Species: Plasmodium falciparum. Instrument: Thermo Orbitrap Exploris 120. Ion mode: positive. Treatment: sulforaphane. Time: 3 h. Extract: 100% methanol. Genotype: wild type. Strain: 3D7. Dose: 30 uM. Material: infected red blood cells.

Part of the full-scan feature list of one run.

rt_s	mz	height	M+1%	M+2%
168	680.651	5.1e6	-	-
168	773.589	4.9e6	-	-
168	627.597	4.3e6	-	-
168	675.871	4.1e6	-	-
168	685.543	3.2e6	-	-
168	698.440	2.9e6	-	-
170	87.625	4.5e6	-	-
171	810.601	3.3e7	-	-
172	747.573	1.3e7	-	-
172	706.539	1.3e7	-	-
172	671.624	5.5e6	-	-
172	676.026	5.2e6	-	-
172	767.542	4.9e6	-	-
172	760.628	3.8e6	-	-
172	694.038	2.8e6	-	-
172	667.522	4.9e6	-	-
172	636.704	3.5e6	-	-
173	836.616	1.2e7	56	-
174	84.510	3.2e7	-	-
174	701.560	4.1e6	-	-
177	84.622	1.5e7	-	-
177	772.585	8.7e6	-	-
177	87.625	5.2e6	-	-
177	721.558	3.7e6	-	-
179	202.078	8.0e6	-	-
180	762.592	9.1e7	-	-
180	703.575	4.9e7	-	-
180	811.604	1.6e7	-	-
180	84.622	1.6e7	-	-
180	766.538	1.0e7	-	-
180	675.544	5.3e6	-	-
180	84.733	4.0e6	-	-
180	689.560	3.6e6	-	-
180	87.177	3.2e6	-	-
181	760.548	5.2e6	-	-
183	760.631	5.0e6	36	-
184	87.177	2.9e6	-	-
185	746.570	2.9e7	-	-
185	87.625	6.3e6	-	-
186	741.526	5.2e6	-	-
